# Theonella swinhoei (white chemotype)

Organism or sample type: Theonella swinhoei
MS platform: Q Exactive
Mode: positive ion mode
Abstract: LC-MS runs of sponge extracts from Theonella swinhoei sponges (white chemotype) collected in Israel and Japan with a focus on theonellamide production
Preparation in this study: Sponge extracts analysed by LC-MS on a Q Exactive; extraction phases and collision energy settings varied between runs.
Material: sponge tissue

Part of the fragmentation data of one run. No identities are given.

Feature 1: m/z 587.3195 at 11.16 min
57.071 15
71.086 13
81.070 14
83.086 28
85.102 10
92.106 13
95.086 35
97.102 15
98.985 30
104.107 12
109.102 30
123.117 23
155.010 173
173.021 22
261.037 26
271.264 14
327.289 999
328.292 223
335.073 13

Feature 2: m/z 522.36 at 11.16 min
80.948 32
86.097 26
104.107 392
107.967 24
184.073 999
185.075 30
504.341 40
522.356 123

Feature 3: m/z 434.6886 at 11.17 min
63.084 17
65.961 16
80.948 26
82.945 17
125.925 16
185.098 124
206.043 19
248.081 96
249.029 41
274.828 18
302.091 144
303.094 22
351.666 33
366.670 111
367.171 22
375.676 132
376.179 129
376.679 34
382.683 999
383.183 494
383.686 230
390.098 20
412.694 274
413.194 120
413.695 82

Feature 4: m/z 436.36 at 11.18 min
66.051 16
80.948 72
89.060 27
102.065 19
107.967 23
185.098 79
198.222 27
367.171 25
371.271 20
376.676 24
382.683 223
383.184 304
383.684 179
384.185 20
412.694 28
413.194 30
413.695 26
414.202 19
436.363 999

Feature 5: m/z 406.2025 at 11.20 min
73.029 29
80.948 36
92.099 11
94.065 24
119.061 10
195.091 35
212.118 999
213.121 120
313.145 83
314.148 14
406.202 243

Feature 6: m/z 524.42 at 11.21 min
80.949 22
86.097 46
98.107 11
104.107 408
107.967 18
184.073 999
185.077 52
339.289 40
340.294 16
354.666 14
374.869 14
495.034 12
506.362 45
507.367 14
524.424 389

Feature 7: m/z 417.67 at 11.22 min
60.082 160
80.948 155
89.060 28
92.106 37
107.967 38
119.893 23
144.829 26
167.040 28
185.098 326
242.893 25
337.133 129
356.656 39
365.122 28
365.662 322
366.164 145
366.669 951
367.173 266
394.662 94
395.672 244
396.175 109
396.680 999
397.182 262

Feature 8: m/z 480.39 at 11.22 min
80.948 27
155.011 57
167.004 26
168.078 34
195.003 31
242.248 31
311.024 30
325.274 237
326.276 40
420.083 34
480.390 999

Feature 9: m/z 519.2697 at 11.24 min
66.035 24
82.945 26
86.097 42
89.060 49
98.925 27
104.107 171
107.967 24
114.940 23
133.086 49
143.953 28
168.080 31
178.217 29
195.003 999
197.844 33
325.273 285
326.275 46
388.707 33
459.287 177
460.286 35
519.276 32

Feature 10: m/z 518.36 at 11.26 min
80.948 51
86.097 28
90.936 25
92.057 23
104.107 225
140.017 28
173.887 27
183.050 25
195.003 999
304.099 25
325.273 260
459.286 344
460.290 32
518.359 53

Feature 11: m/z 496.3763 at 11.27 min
60.082 17
69.071 17
86.097 32
95.086 21
97.102 18
104.107 999
105.111 55
125.000 17
184.073 191
325.273 446
496.376 137

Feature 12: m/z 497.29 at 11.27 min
69.071 18
81.071 17
83.086 11
86.097 36
95.086 30
97.102 23
104.107 999
105.110 67
121.101 11
125.000 19
135.117 18
155.011 17
184.073 152
185.077 10
325.273 732
326.277 184

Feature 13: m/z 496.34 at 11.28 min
81.071 20
86.097 34
95.086 16
104.107 999
105.111 54
125.000 24
184.073 169
325.273 626

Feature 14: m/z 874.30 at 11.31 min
125.007 25
165.070 168
166.078 184
181.101 279
194.072 98
209.096 999
210.099 178
226.123 56
298.000 34
545.312 46
830.311 58
830.495 46

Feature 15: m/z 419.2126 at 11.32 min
60.082 18
79.903 15
80.948 70
146.061 41
185.099 20
326.389 19
340.674 23
353.144 19
353.665 718
354.166 214
354.668 38
362.670 999
363.171 451
363.672 180
366.670 70
367.170 69
372.669 24
374.179 153
374.681 70
375.180 32
396.681 108
397.184 35

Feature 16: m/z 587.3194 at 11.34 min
57.071 12
71.086 12
81.070 20
83.086 31
85.102 26
95.086 45
97.102 35
98.985 25
109.102 35
111.117 12
123.117 11
155.010 200
173.021 25
261.038 13
317.064 14
327.289 999
328.292 224

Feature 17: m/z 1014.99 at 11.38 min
157.133 164
183.149 121
185.129 123
211.144 147
233.165 494
261.161 107
395.267 101
429.181 105
575.265 268
603.255 327
604.262 153
657.189 313
684.189 103
685.183 999
686.181 177
699.195 134
717.337 436
718.338 466
731.347 110
761.317 104
798.250 140
799.262 883
800.265 354
900.446 175
901.466 129
908.409 118
909.414 288
982.386 107

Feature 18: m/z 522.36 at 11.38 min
80.948 36
86.097 22
104.107 496
107.967 20
184.073 999
185.076 45
260.783 23
504.342 84

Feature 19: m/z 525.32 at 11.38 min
80.948 16
86.097 16
89.060 13
98.065 10
104.107 424
105.110 20
146.948 12
152.148 13
160.961 11
168.020 22
184.073 999
185.076 72
227.867 12
231.927 12
339.289 63
411.215 29
481.672 18
482.676 23
506.360 78
507.360 23
509.667 23
510.171 19
510.669 25
525.317 308

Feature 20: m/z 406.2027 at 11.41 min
80.948 13
94.065 21
119.060 19
195.091 45
212.118 999
213.121 150
313.144 90
314.148 17
406.202 218

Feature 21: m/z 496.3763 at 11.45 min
60.081 18
69.071 13
81.070 13
83.086 20
86.097 35
95.086 19
104.107 999
105.111 39
109.101 11
125.000 18
135.117 11
184.073 189
325.273 433
496.376 131

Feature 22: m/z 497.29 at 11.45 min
81.070 19
83.086 16
86.097 40
95.086 31
97.102 16
104.107 999
105.110 56
184.073 181
313.273 18
325.273 710
326.276 178

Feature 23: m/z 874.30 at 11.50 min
132.070 28
165.070 97
166.078 204
181.075 31
181.101 359
191.085 47
194.073 51
209.096 999
210.101 194
226.123 61
244.801 46
346.176 46
441.504 55
501.499 45
518.795 49
619.967 52
646.400 52
684.811 57
712.469 54
867.301 62

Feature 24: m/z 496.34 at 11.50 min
83.086 15
86.097 29
95.086 14
97.102 11
104.107 999
105.110 43
125.000 14
135.117 12
155.010 13
184.073 161
251.237 12
325.273 617

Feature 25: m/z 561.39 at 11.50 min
80.948 75
91.005 48
172.957 50
184.073 76
187.005 52
187.794 48
205.117 68
300.252 999
301.257 378
311.258 71
355.062 57
373.443 53
476.677 52
561.388 293

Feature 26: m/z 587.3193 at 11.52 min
57.071 25
67.055 10
71.086 21
81.070 37
83.086 37
85.102 11
95.086 34
97.102 26
98.985 29
109.101 28
123.117 11
155.010 187
173.021 22
317.064 12
327.289 999
328.292 238

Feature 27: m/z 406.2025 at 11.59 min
73.029 18
80.948 32
94.065 27
119.061 11
195.091 43
212.118 999
213.121 122
313.144 72
406.202 217

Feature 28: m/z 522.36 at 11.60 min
80.948 17
82.945 23
92.099 40
104.107 465
125.000 22
148.983 20
184.073 999
185.077 37
303.299 18
399.760 21
474.669 30
482.268 22
502.663 23
504.348 75
522.357 122

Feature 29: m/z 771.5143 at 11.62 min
66.932 60
128.980 69
153.132 54
195.003 999
334.397 61
577.516 106
751.298 100

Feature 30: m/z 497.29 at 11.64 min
69.070 13
81.070 19
83.086 22
86.097 36
95.086 24
97.102 16
104.107 999
105.111 69
121.101 14
125.000 16
135.117 17
155.010 15
184.073 163
313.273 14
325.273 752
326.276 189

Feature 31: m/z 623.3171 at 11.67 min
176.992 26
265.007 23
276.258 25
276.289 24
278.842 24
283.018 999
284.022 43
341.305 384
342.307 115
397.277 25
498.574 25
547.463 24

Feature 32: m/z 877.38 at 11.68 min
156.102 200
241.190 272
312.228 816
313.227 177
380.096 139
380.290 191
408.091 999
409.094 176
511.266 231
539.260 380
557.272 264
580.175 574
581.178 135
607.223 166
640.381 191
651.212 131
665.264 245
666.361 168
718.291 537
719.296 220
720.306 800
721.309 345
746.285 402
747.287 159
764.296 808
765.299 342
849.384 209
877.381 261

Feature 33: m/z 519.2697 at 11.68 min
80.928 20
86.097 34
89.060 30
92.107 41
95.086 30
104.107 247
168.079 35
176.992 35
195.003 999
325.273 245
326.278 41
341.847 29
346.971 26
448.917 27
459.283 253
460.288 111

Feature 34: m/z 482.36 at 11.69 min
70.066 47
81.950 22
82.946 24
83.087 23
86.097 30
92.028 23
92.099 45
104.107 999
105.111 33
115.087 26
184.073 294
311.257 358
379.274 31
432.321 25
482.363 447

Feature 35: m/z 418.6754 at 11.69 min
59.988 17
60.082 25
80.948 43
185.098 96
300.934 18
337.130 39
339.405 18
345.129 33
365.662 77
366.669 999
367.171 518
367.671 192
368.174 31
388.664 75
395.669 25
396.681 183
396.727 20
397.180 76

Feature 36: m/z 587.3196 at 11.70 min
57.071 24
71.086 19
81.070 20
83.086 33
85.101 20
95.086 34
97.102 34
98.984 31
109.102 33
123.117 21
155.010 171
173.021 18
261.037 21
271.262 10
327.289 999
328.292 215

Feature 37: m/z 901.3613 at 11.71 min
92.100 37
605.268 10
743.292 12
744.288 28
745.285 10
768.270 103
769.270 287
770.266 999
771.269 363
901.358 52

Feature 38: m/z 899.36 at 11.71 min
742.291 35
743.296 12
768.268 999
769.271 382
770.265 32
899.363 186

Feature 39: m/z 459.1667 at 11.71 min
100.113 53
223.969 54
224.164 201
225.168 37
225.968 40
289.136 39
338.660 135
339.161 74
339.662 18
352.657 940
353.158 397
353.660 80
361.662 692
362.163 345
362.665 81
373.170 131
373.672 48
381.129 19
389.137 18
393.121 443
394.120 515
402.127 856
403.126 999
404.126 56
413.133 250
414.132 365
415.133 51
459.165 40

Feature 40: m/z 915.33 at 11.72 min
428.125 14
561.267 118
562.271 19
665.240 13
701.953 11
704.307 200
705.310 83
719.353 11
740.217 27
783.246 12
784.234 999
785.237 447
786.235 38
897.314 113
898.319 50
915.328 63

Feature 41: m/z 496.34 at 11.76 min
81.070 13
83.086 10
86.097 30
95.086 13
97.101 12
104.107 999
105.111 48
109.101 11
125.000 13
184.073 177
251.237 10
325.273 627

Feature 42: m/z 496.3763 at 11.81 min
60.082 21
69.071 15
71.086 11
81.070 12
83.086 17
86.097 46
95.086 25
97.102 15
104.107 999
105.111 46
125.001 22
135.117 10
184.073 176
251.237 12
325.273 396
496.376 139

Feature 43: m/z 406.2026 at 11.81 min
73.029 16
80.948 24
94.065 16
195.092 49
212.118 999
213.121 125
313.145 72
314.147 14
406.202 261

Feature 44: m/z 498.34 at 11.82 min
69.071 12
70.066 32
81.070 34
83.086 27
86.097 10
95.086 29
97.101 27
104.107 390
105.111 111
109.102 13
121.101 28
135.117 11
149.132 13
155.010 15
156.138 10
173.070 10
184.073 74
184.133 11
185.076 21
233.226 11
251.237 13
313.273 15
325.273 999
326.276 313
327.281 49

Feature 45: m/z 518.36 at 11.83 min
80.948 31
104.107 294
167.057 21
195.003 999
225.108 22
325.273 355
459.286 439
460.285 152
518.356 109

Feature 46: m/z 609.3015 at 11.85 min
51.068 27
58.969 31
72.002 34
80.948 49
176.991 61
203.053 90
265.008 237
283.018 999
327.287 511
328.292 75
375.996 43
422.281 39
429.238 466
447.246 77
607.162 51
609.306 293

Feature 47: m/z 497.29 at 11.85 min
70.066 11
81.070 12
83.086 14
86.097 36
92.100 19
95.086 22
97.101 17
104.107 999
105.110 60
109.102 16
121.101 12
125.000 11
135.117 13
155.010 16
184.073 152
251.236 11
313.274 13
325.273 695
326.276 161

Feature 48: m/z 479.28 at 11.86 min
81.070 37
92.106 39
97.029 37
97.102 31
102.055 36
155.010 68
172.060 36
190.071 32
252.268 82
270.279 867
271.282 196
288.289 999
289.293 207
294.279 37
312.289 250
313.292 36
325.273 272
326.275 34
330.299 182
331.303 83
367.307 483
368.310 169
428.299 85
442.313 161
443.318 31
460.327 323
461.330 146
462.336 31

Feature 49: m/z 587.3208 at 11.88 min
57.071 19
71.086 28
81.070 26
83.086 34
85.102 20
95.086 37
97.101 38
98.985 31
109.101 26
123.117 18
155.010 190
173.021 20
317.063 10
327.289 999
328.292 210

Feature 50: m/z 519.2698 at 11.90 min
70.066 21
86.097 24
89.060 42
104.107 277
133.086 39
168.079 26
195.003 999
210.235 18
216.793 18
299.060 24
325.273 253
326.277 39
331.832 21
339.861 20
441.751 20
459.287 194
460.288 95

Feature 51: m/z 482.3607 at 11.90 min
80.948 131
86.097 37
89.060 28
95.086 29
104.107 999
184.073 261
199.816 26
202.959 24
220.776 22
220.936 29
294.016 22
311.257 404
482.357 294
